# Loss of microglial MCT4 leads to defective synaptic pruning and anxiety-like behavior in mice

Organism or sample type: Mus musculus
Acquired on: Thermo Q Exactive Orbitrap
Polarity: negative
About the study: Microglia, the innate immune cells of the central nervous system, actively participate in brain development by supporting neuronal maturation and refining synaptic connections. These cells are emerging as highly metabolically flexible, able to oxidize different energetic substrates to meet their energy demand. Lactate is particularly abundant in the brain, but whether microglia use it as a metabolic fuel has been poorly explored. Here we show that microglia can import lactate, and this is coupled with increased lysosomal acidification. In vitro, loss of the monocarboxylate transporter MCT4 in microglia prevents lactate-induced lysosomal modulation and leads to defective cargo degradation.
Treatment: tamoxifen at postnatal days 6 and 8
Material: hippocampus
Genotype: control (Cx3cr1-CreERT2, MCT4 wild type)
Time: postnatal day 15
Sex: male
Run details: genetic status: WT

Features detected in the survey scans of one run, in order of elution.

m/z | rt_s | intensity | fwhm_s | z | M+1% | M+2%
540.330 | 160 | 1.1e4 | 16 | - | - | -
271.119 | 160 | 5.0e3 | 14 | - | - | -
554.346 | 161 | 3.8e4 | 15 | - | - | -
530.301 | 161 | 1.4e4 | 13 | - | - | -
103.039 | 161 | 3.1e3 | 5 | - | - | -
415.306 | 162 | 4.1e4 | 2 | - | - | -
391.262 | 162 | 1.9e4 | 2 | - | - | -
213.015 | 162 | 4.2e3 | 18 | - | - | -
93.008 | 163 | 4.8e4 | 5 | - | - | -
94.003 | 163 | 1.9e4 | 5 | - | - | -
107.011 | 163 | 1.2e4 | 6 | - | - | -
103.016 | 163 | 1.1e4 | 3 | - | - | -
106.003 | 163 | 1.0e4 | 9 | - | - | -
79.016 | 163 | 4.3e3 | 4 | - | - | -
532.298 | 164 | 5.8e3 | 6 | - | - | -
299.149 | 164 | 4.6e3 | 5 | - | - | -
243.123 | 164 | 4.3e3 | 11 | - | - | -
373.186 | 164 | 3.6e3 | 9 | - | - | -
442.265 | 164 | 3.1e3 | 4 | - | - | -
571.512 | 164 | 1.6e4 | 3 | - | - | -
555.349 | 164 | 1.1e4 | 17 | - | - | -
365.247 | 165 | 4.3e4 | 3 | - | - | -
117.019 | 165 | 2.7e4 | 5 | - | - | -
375.274 | 165 | 2.3e4 | 2 | - | - | -
635.544 | 165 | 2.0e4 | 2 | - | - | -
367.244 | 165 | 1.8e4 | 2 | - | - | -
390.292 | 165 | 1.8e4 | 4 | - | - | -
133.014 | 165 | 1.6e4 | 5 | - | - | -
174.041 | 165 | 1.3e4 | 5 | - | - | -
93.019 | 165 | 5.8e3 | 4 | - | - | -
115.075 | 165 | 5.7e3 | 39 | - | - | -
223.073 | 165 | 5.1e3 | 8 | - | - | -
149.009 | 165 | 4.3e3 | 6 | - | - | -
147.030 | 165 | 5.7e4 | 4 | - | - | -
124.014 | 165 | 4.2e4 | 3 | - | - | -
141.019 | 165 | 2.9e4 | 2 | - | - | -
118.003 | 165 | 2.2e4 | 5 | - | - | -
159.030 | 165 | 2.0e4 | 4 | - | - | -
143.035 | 165 | 1.9e4 | 2 | - | - | -
145.014 | 165 | 1.9e4 | 4 | - | - | -
142.015 | 165 | 1.5e4 | 3 | - | - | -
119.024 | 165 | 1.4e4 | 3 | - | - | -
156.030 | 165 | 1.3e4 | 3 | - | - | -
119.035 | 165 | 1.2e4 | 4 | - | - | -
144.043 | 165 | 7.6e3 | 2 | - | - | -
148.014 | 165 | 7.0e3 | 3 | - | - | -
214.073 | 165 | 3.5e3 | 4 | - | - | -
161.912 | 166 | 1.1e4 | 17 | - | - | -
614.358 | 166 | 9.9e3 | 14 | - | - | -
125.899 | 166 | 9.1e3 | 9 | - | - | -
223.118 | 166 | 7.6e3 | 19 | - | - | -
156.000 | 166 | 6.5e3 | 23 | - | - | -
99.044 | 166 | 5.6e3 | 25 | - | - | -
539.325 | 166 | 5.5e3 | 28 | - | - | -
466.309 | 166 | 4.5e3 | 24 | - | - | -
129.091 | 166 | 4.3e3 | 14 | - | - | -
135.044 | 166 | 4.2e3 | 5 | - | - | -
191.093 | 166 | 4.1e3 | 4 | - | - | -
393.286 | 166 | 3.9e3 | 9 | - | - | -
121.059 | 166 | 3.8e3 | 7 | - | - | -
227.041 | 166 | 3.6e3 | 6 | - | - | -
548.424 | 166 | 3.6e3 | 13 | - | - | -
299.044 | 166 | 3.2e3 | 8 | - | - | -
147.945 | 166 | 3.2e3 | 5 | - | - | -
747.517 | 166 | 4.8e4 | 12 | - | - | -
749.530 | 166 | 8.2e3 | 20 | - | - | -
194.905 | 166 | 8.1e3 | 9 | - | - | -
590.338 | 166 | 7.0e3 | 7 | - | - | -
239.092 | 166 | 5.9e3 | 21 | - | - | -
216.853 | 166 | 5.5e3 | 14 | - | - | -
237.098 | 166 | 5.3e3 | 19 | - | - | -
125.059 | 166 | 4.5e3 | 18 | - | - | -
127.896 | 166 | 4.2e3 | 11 | - | - | -
160.934 | 166 | 4.2e3 | 7 | - | - | -
301.129 | 166 | 4.1e3 | 9 | - | - | -
221.081 | 166 | 3.9e3 | 5 | - | - | -
415.306 | 167 | 3.8e4 | 3 | - | - | -
267.233 | 167 | 8.2e4 | 4 | 1 | 17 | -
552.273 | 167 | 4.4e4 | 5 | 1 | 23 | -
116.932 | 167 | 9.7e3 | 11 | - | - | -
172.957 | 167 | 9.7e3 | 18 | - | - | -
276.029 | 167 | 7.0e3 | 23 | - | - | -
116.971 | 167 | 6.2e3 | 20 | - | - | -
143.106 | 167 | 5.8e3 | 24 | - | - | -
213.149 | 167 | 5.0e3 | 21 | - | - | -
390.277 | 167 | 4.8e3 | 4 | - | - | -
259.119 | 167 | 4.6e3 | 2 | - | - | -
595.373 | 167 | 4.3e3 | 11 | - | - | -
369.267 | 167 | 3.7e3 | 6 | - | - | -
92.024 | 169 | 9.8e4 | 8 | - | - | -
141.019 | 169 | 3.5e4 | 3 | - | - | -
116.024 | 169 | 3.5e4 | 2 | - | - | -
118.003 | 169 | 2.8e4 | 3 | - | - | -
159.030 | 169 | 2.3e4 | 3 | - | - | -
155.035 | 169 | 2.1e4 | 3 | - | - | -
132.019 | 169 | 2.1e4 | 3 | - | - | -
145.014 | 169 | 1.8e4 | 3 | - | - | -
170.046 | 169 | 1.8e4 | 3 | - | - | -
146.035 | 169 | 1.8e4 | 2 | - | - | -
94.003 | 169 | 1.7e4 | 2 | - | - | -
133.014 | 169 | 1.6e4 | 3 | - | - | -
119.035 | 169 | 1.3e4 | 2 | - | - | -
146.046 | 169 | 1.2e4 | 3 | - | - | -
103.016 | 169 | 1.0e4 | 4 | - | - | -
158.035 | 169 | 9.6e3 | 5 | - | - | -
125.899 | 169 | 8.5e3 | 3 | - | - | -
148.014 | 169 | 6.0e3 | 2 | - | - | -
82.016 | 169 | 4.9e3 | 14 | - | - | -
315.145 | 169 | 4.9e3 | 26 | - | - | -
177.040 | 169 | 4.3e3 | 9 | - | - | -
187.097 | 169 | 4.2e3 | 9 | - | - | -
120.043 | 169 | 3.7e3 | 2 | - | - | -
121.028 | 169 | 4.4e4 | 27 | - | - | -
387.293 | 169 | 3.7e4 | 51 | - | - | -
748.525 | 169 | 2.4e4 | 20 | - | - | -
97.328 | 169 | 1.7e4 | 78 | - | - | -
441.262 | 169 | 1.3e4 | 2 | - | - | -
133.990 | 169 | 8.2e3 | 2 | - | - | -
579.357 | 169 | 8.1e3 | 24 | 1 | 45 | -
156.997 | 169 | 5.3e3 | 18 | - | - | -
404.328 | 169 | 5.0e3 | 45 | - | - | -
97.064 | 169 | 4.7e3 | 35 | - | - | -
462.351 | 169 | 4.4e3 | 16 | - | - | -
243.123 | 169 | 4.3e3 | 4 | - | - | -
97.578 | 169 | 4.2e3 | 41 | - | - | -
240.081 | 169 | 4.1e3 | 4 | - | - | -
367.242 | 170 | 1.5e4 | 2 | - | - | -
835.531 | 171 | 6.1e3 | 30 | - | - | -
391.286 | 171 | 6.0e3 | 8 | - | - | -
219.175 | 171 | 5.3e3 | 26 | - | - | -
106.043 | 172 | 1.1e4 | 4 | - | - | -
844.606 | 172 | 7.0e3 | 8 | - | - | -
106.043 | 172 | 6.6e3 | 13 | - | - | -
794.546 | 172 | 5.0e3 | 6 | - | - | -
136.990 | 172 | 4.4e3 | 21 | - | - | -
341.270 | 172 | 8.4e3 | 3 | - | - | -
178.061 | 172 | 6.3e3 | 4 | - | - | -
152.045 | 172 | 4.2e3 | 4 | - | - | -
187.097 | 172 | 3.3e3 | 3 | - | - | -
556.304 | 173 | 7.5e3 | 4 | - | - | -
451.324 | 173 | 4.6e3 | 7 | - | - | -
125.899 | 173 | 6.4e3 | 6 | - | - | -
743.541 | 173 | 3.3e3 | 5 | - | - | -
389.275 | 174 | 1.5e4 | 40 | - | - | -
199.037 | 174 | 6.7e3 | 8 | - | - | -
155.023 | 174 | 5.1e3 | 4 | - | - | -
111.007 | 174 | 4.4e3 | 3 | - | - | -
240.100 | 174 | 4.4e3 | 6 | - | - | -
362.285 | 174 | 4.4e3 | 8 | - | - | -
80.915 | 174 | 3.6e3 | 8 | - | - | -
772.528 | 174 | 5.8e4 | 22 | 1 | 54 | -
389.283 | 174 | 4.8e4 | 28 | 1 | 22 | -
392.308 | 174 | 4.3e4 | 80 | - | - | -
389.288 | 174 | 3.9e4 | 12 | - | - | -
121.028 | 174 | 3.4e4 | 3 | - | - | -
520.393 | 174 | 2.9e4 | 61 | - | - | -
524.278 | 174 | 1.4e4 | 7 | - | - | -
834.528 | 174 | 1.0e4 | 32 | - | - | -
166.015 | 174 | 9.9e3 | 8 | - | - | -
776.554 | 174 | 9.5e3 | 11 | - | - | -
116.932 | 174 | 7.7e3 | 5 | - | - | -
582.377 | 174 | 6.5e3 | 8 | - | - | -
642.574 | 174 | 5.4e3 | 4 | - | - | -
197.046 | 174 | 5.0e3 | 4 | - | - | -
819.593 | 174 | 4.7e3 | 22 | - | - | -
389.268 | 175 | 6.0e3 | 15 | - | - | -
121.022 | 175 | 5.5e3 | 5 | - | - | -
812.521 | 176 | 4.9e3 | 8 | - | - | -
746.513 | 176 | 7.7e4 | 20 | - | - | -
389.330 | 176 | 2.9e4 | 68 | - | - | -
561.437 | 176 | 1.9e4 | 3 | - | - | -
528.273 | 176 | 1.7e4 | 4 | - | - | -
613.559 | 176 | 9.9e3 | 2 | - | - | -
882.528 | 176 | 9.5e3 | 12 | - | - | -
194.905 | 176 | 8.9e3 | 5 | - | - | -
528.309 | 176 | 8.6e3 | 6 | - | - | -
189.041 | 176 | 6.7e3 | 8 | - | - | -
213.077 | 176 | 6.6e3 | 24 | - | - | -
704.567 | 176 | 6.0e3 | 20 | - | - | -
227.092 | 176 | 5.8e3 | 4 | - | - | -
580.360 | 176 | 5.1e3 | 3 | - | - | -
125.023 | 176 | 4.6e3 | 4 | - | - | -
653.458 | 176 | 4.6e3 | 6 | - | - | -
357.280 | 177 | 5.3e4 | 2 | - | - | -
729.625 | 177 | 4.1e4 | 2 | 1 | 62 | -
102.008 | 177 | 3.6e4 | 4 | - | - | -
291.210 | 177 | 3.1e4 | 2 | - | - | -
315.253 | 177 | 2.7e4 | 2 | - | - | -
142.015 | 177 | 2.4e4 | 6 | - | - | -
103.016 | 177 | 2.2e4 | 4 | - | - | -
495.318 | 177 | 1.5e4 | 3 | - | - | -
337.235 | 177 | 1.4e4 | 2 | - | - | -
313.191 | 177 | 1.4e4 | 2 | - | - | -
65.171 | 177 | 1.1e4 | 2 | - | - | -
125.899 | 177 | 1.1e4 | 5 | - | - | -
107.995 | 177 | 9.0e3 | 6 | - | - | -
160.014 | 177 | 8.6e3 | 9 | - | - | -
195.042 | 177 | 8.2e3 | 8 | - | - | -
96.019 | 177 | 7.6e3 | 9 | - | - | -
289.129 | 177 | 6.5e3 | 21 | - | - | -
109.998 | 177 | 5.8e3 | 5 | - | - | -
148.033 | 177 | 5.5e3 | 8 | - | - | -
210.041 | 177 | 5.4e3 | 6 | - | - | -
389.260 | 177 | 4.7e3 | 7 | - | - | -
751.547 | 177 | 1.1e4 | 26 | - | - | -
393.286 | 177 | 4.4e3 | 4 | - | - | -
235.073 | 178 | 5.4e3 | 5 | - | - | -
251.105 | 178 | 4.9e3 | 9 | - | - | -
92.032 | 178 | 4.8e3 | 4 | - | - | -
216.052 | 178 | 4.3e3 | 3 | - | - | -
133.027 | 178 | 4.5e3 | 6 | - | - | -
121.028 | 179 | 3.2e4 | 4 | - | - | -
141.019 | 179 | 8.6e4 | 2 | - | - | -
317.225 | 179 | 4.9e4 | 2 | - | - | -
327.254 | 179 | 4.7e4 | 2 | - | - | -
159.030 | 179 | 4.2e4 | 6 | - | - | -
443.355 | 179 | 3.6e4 | 2 | 1 | 26 | -
755.640 | 179 | 2.9e4 | 2 | - | - | -
182.046 | 179 | 2.9e4 | 3 | - | - | -
67.950 | 179 | 2.0e4 | 1 | - | - | -
70.312 | 179 | 1.9e4 | 2 | - | - | -
128.011 | 179 | 1.5e4 | 5 | - | - | -
154.027 | 179 | 1.0e4 | 7 | - | - | -
363.250 | 179 | 8.9e3 | 3 | - | - | -
212.057 | 179 | 7.5e3 | 9 | - | - | -
369.268 | 179 | 6.5e3 | 18 | - | - | -
225.053 | 179 | 6.0e3 | 7 | - | - | -
99.044 | 179 | 5.3e3 | 5 | - | - | -
207.042 | 179 | 4.9e3 | 9 | - | - | -
392.319 | 180 | 1.0e4 | 30 | - | - | -
191.093 | 180 | 8.9e3 | 5 | - | - | -
844.606 | 180 | 7.7e3 | 2 | - | - | -
375.318 | 180 | 7.5e3 | 16 | - | - | -
224.093 | 180 | 7.4e3 | 8 | - | - | -
582.377 | 180 | 6.6e3 | 6 | - | - | -
85.028 | 180 | 6.3e3 | 13 | - | - | -
755.526 | 180 | 6.3e3 | 4 | - | - | -
199.097 | 180 | 6.1e3 | 4 | - | - | -
152.045 | 180 | 5.8e3 | 9 | - | - | -
539.325 | 180 | 5.8e3 | 4 | - | - | -
157.086 | 180 | 5.5e3 | 5 | - | - | -
111.007 | 180 | 5.5e3 | 3 | - | - | -
239.092 | 180 | 5.2e3 | 6 | - | - | -
164.082 | 180 | 4.8e3 | 10 | - | - | -
222.120 | 181 | 7.8e3 | 18 | - | - | -
121.028 | 181 | 5.4e4 | 4 | - | - | -
392.283 | 181 | 3.5e4 | 22 | - | - | -
389.343 | 181 | 1.9e4 | 70 | - | - | -
393.312 | 181 | 7.1e3 | 62 | - | - | -
521.392 | 181 | 6.2e3 | 3 | - | - | -
134.864 | 181 | 5.4e3 | 14 | - | - | -
219.175 | 181 | 4.7e3 | 5 | - | - | -
125.898 | 182 | 1.0e4 | 8 | - | - | -
637.559 | 182 | 1.1e4 | 2 | - | - | -
240.076 | 182 | 6.8e3 | 5 | - | - | -
255.087 | 182 | 6.8e3 | 39 | - | - | -
267.144 | 182 | 5.5e3 | 6 | - | - | -
480.309 | 182 | 5.1e3 | 3 | - | - | -
395.292 | 182 | 4.1e3 | 5 | - | - | -
103.016 | 183 | 2.1e4 | 6 | - | - | -
417.322 | 183 | 1.8e4 | 3 | - | - | -
736.491 | 183 | 7.5e3 | 17 | - | - | -
112.014 | 183 | 7.0e3 | 14 | - | - | -
72.991 | 183 | 6.5e3 | 22 | - | - | -
126.029 | 183 | 6.4e3 | 15 | - | - | -
105.008 | 183 | 5.6e3 | 11 | - | - | -
193.072 | 183 | 5.1e3 | 3 | - | - | -
94.011 | 183 | 4.6e3 | 4 | - | - | -
77.013 | 183 | 4.5e3 | 4 | - | - | -
330.290 | 183 | 4.4e3 | 5 | - | - | -
92.032 | 184 | 6.6e3 | 2 | - | - | -
122.054 | 184 | 4.6e3 | 5 | - | - | -
121.028 | 184 | 3.8e4 | 2 | - | - | -
143.106 | 184 | 4.5e3 | 6 | - | - | -
190.036 | 185 | 1.1e4 | 3 | - | - | -
199.036 | 185 | 1.1e4 | 4 | - | - | -
146.022 | 185 | 6.8e3 | 16 | - | - | -
749.529 | 185 | 6.4e3 | 8 | - | - | -
224.057 | 185 | 5.3e3 | 3 | - | - | -
174.030 | 185 | 5.1e3 | 5 | - | - | -
170.010 | 185 | 4.2e3 | 4 | - | - | -
121.022 | 185 | 7.0e3 | 5 | - | - | -
149.993 | 185 | 6.9e3 | 16 | - | - | -
599.544 | 186 | 7.8e3 | 2 | - | - | -
112.987 | 187 | 8.6e3 | 5 | - | - | -
93.044 | 187 | 8.3e3 | 5 | - | - | -
213.015 | 187 | 8.1e3 | 19 | - | - | -
207.011 | 187 | 7.3e3 | 12 | - | - | -
273.134 | 187 | 6.9e3 | 39 | - | - | -
539.325 | 187 | 6.5e3 | 3 | - | - | -
642.573 | 187 | 6.1e3 | 9 | - | - | -
298.156 | 187 | 6.1e3 | 5 | - | - | -
500.278 | 187 | 6.0e3 | 5 | - | - | -
313.165 | 187 | 5.8e3 | 22 | - | - | -
213.149 | 187 | 5.7e3 | 9 | - | - | -
227.092 | 187 | 5.6e3 | 10 | - | - | -
421.148 | 187 | 5.5e3 | 3 | - | - | -
99.044 | 187 | 5.5e3 | 3 | - | - | -
157.086 | 187 | 5.2e3 | 3 | - | - | -
110.974 | 187 | 5.1e3 | 7 | - | - | -
121.028 | 187 | 4.9e4 | 4 | - | - | -
589.335 | 187 | 1.9e4 | 4 | - | - | -
588.341 | 187 | 1.7e4 | 7 | - | - | -
390.285 | 187 | 1.2e4 | 11 | - | - | -
612.385 | 187 | 8.3e3 | 10 | - | - | -
704.567 | 187 | 7.9e3 | 3 | - | - | -
611.328 | 187 | 7.7e3 | 9 | - | - | -
755.526 | 187 | 7.2e3 | 7 | - | - | -
521.389 | 187 | 7.1e3 | 4 | - | - | -
451.324 | 187 | 7.1e3 | 17 | - | - | -
237.098 | 188 | 6.8e3 | 9 | - | - | -
743.542 | 188 | 6.6e3 | 5 | - | - | -
844.606 | 188 | 6.0e3 | 3 | - | - | -
315.145 | 188 | 5.9e3 | 4 | - | - | -
595.373 | 188 | 5.2e3 | 5 | - | - | -
618.484 | 188 | 8.8e3 | 26 | - | - | -
580.360 | 188 | 8.8e3 | 11 | - | - | -
367.215 | 188 | 6.8e3 | 13 | - | - | -
276.029 | 188 | 5.7e3 | 4 | - | - | -
199.097 | 189 | 4.9e3 | 3 | - | - | -
121.028 | 190 | 4.2e4 | 3 | - | - | -
103.016 | 190 | 2.3e4 | 2 | - | - | -
131.011 | 190 | 1.7e4 | 7 | - | - | -
191.093 | 190 | 7.7e3 | 22 | - | - | -
203.056 | 190 | 6.0e3 | 6 | - | - | -
239.092 | 190 | 5.8e3 | 18 | - | - | -
417.322 | 190 | 8.7e4 | 3 | 1 | 21 | -
393.277 | 190 | 4.9e4 | 3 | - | - | -
395.274 | 190 | 1.6e4 | 2 | - | - | -
403.306 | 190 | 1.2e4 | 2 | - | - | -
333.280 | 191 | 2.7e4 | 2 | - | - | -
106.036 | 191 | 2.8e4 | 7 | - | - | -
125.899 | 191 | 1.1e4 | 11 | - | - | -
129.044 | 192 | 8.4e3 | 12 | - | - | -
193.072 | 192 | 6.5e3 | 3 | - | - | -
159.030 | 192 | 8.1e4 | 4 | - | - | -
145.014 | 192 | 7.5e4 | 4 | - | - | -
143.035 | 192 | 7.4e4 | 4 | - | - | -
170.046 | 192 | 7.0e4 | 7 | - | - | -
158.046 | 192 | 6.8e4 | 35 | - | - | -
161.046 | 192 | 6.4e4 | 18 | - | - | -
133.014 | 192 | 6.0e4 | 4 | - | - | -
107.011 | 192 | 4.4e4 | 4 | - | - | -
174.041 | 192 | 4.2e4 | 7 | - | - | -
130.027 | 192 | 4.0e4 | 17 | - | - | -
182.046 | 192 | 3.9e4 | 30 | - | - | -
168.030 | 192 | 3.8e4 | 3 | - | - | -
142.040 | 192 | 3.7e4 | 18 | - | - | -
169.051 | 192 | 3.4e4 | 35 | - | - | -
188.057 | 192 | 3.2e4 | 17 | - | - | -
136.014 | 192 | 3.0e4 | 7 | - | - | -
172.025 | 192 | 3.0e4 | 4 | - | - | -
121.014 | 192 | 2.4e4 | 4 | - | - | -
144.030 | 192 | 2.3e4 | 4 | - | - | -
128.011 | 192 | 2.1e4 | 3 | - | - | -
160.025 | 192 | 2.1e4 | 5 | - | - | -
160.050 | 192 | 1.9e4 | 36 | - | - | -
169.014 | 192 | 1.9e4 | 11 | - | - | -
148.014 | 192 | 1.8e4 | 4 | - | - | -
209.057 | 192 | 1.8e4 | 8 | - | - | -
129.032 | 192 | 1.7e4 | 30 | - | - | -
213.052 | 192 | 1.6e4 | 7 | - | - | -
162.030 | 192 | 1.6e4 | 4 | - | - | -
212.057 | 192 | 1.5e4 | 6 | - | - | -
171.041 | 192 | 1.4e4 | 5 | - | - | -
104.011 | 192 | 1.4e4 | 4 | - | - | -
225.052 | 192 | 1.4e4 | 39 | - | - | -
119.047 | 192 | 1.2e4 | 38 | - | - | -
235.073 | 192 | 9.6e3 | 11 | - | - | -
201.041 | 192 | 8.7e3 | 7 | - | - | -
107.995 | 192 | 8.1e3 | 5 | - | - | -
201.052 | 192 | 7.9e3 | 9 | - | - | -
165.019 | 192 | 7.8e3 | 18 | - | - | -
224.057 | 192 | 7.6e3 | 4 | - | - | -
222.078 | 192 | 7.2e3 | 6 | - | - | -
188.020 | 192 | 7.2e3 | 5 | - | - | -
239.068 | 192 | 6.6e3 | 6 | - | - | -
142.022 | 192 | 5.9e3 | 3 | - | - | -
156.000 | 192 | 5.7e3 | 14 | - | - | -
167.020 | 192 | 5.1e3 | 4 | - | - | -
255.100 | 192 | 4.7e3 | 3 | - | - | -
94.003 | 193 | 5.2e4 | 6 | - | - | -
148.050 | 193 | 5.1e4 | 35 | - | - | -
80.000 | 193 | 4.9e4 | 6 | - | - | -
102.008 | 193 | 4.4e4 | 4 | - | - | -
103.016 | 193 | 3.9e4 | 4 | - | - | -
134.071 | 193 | 2.3e4 | 17 | - | - | -
223.073 | 193 | 1.6e4 | 18 | - | - | -
176.057 | 193 | 1.2e4 | 17 | - | - | -
172.051 | 193 | 8.5e3 | 30 | - | - | -
176.093 | 193 | 7.6e3 | 4 | - | - | -
203.093 | 193 | 5.5e3 | 4 | - | - | -
77.013 | 193 | 7.0e3 | 5 | - | - | -
228.100 | 193 | 5.6e3 | 3 | - | - | -
66.016 | 193 | 5.6e3 | 3 | - | - | -
237.052 | 193 | 5.5e3 | 4 | - | - | -
295.264 | 194 | 1.2e4 | 2 | - | - | -
359.295 | 194 | 2.9e4 | 2 | - | - | -
223.037 | 194 | 6.4e3 | 3 | - | - | -
362.285 | 195 | 9.5e3 | 22 | - | - | -
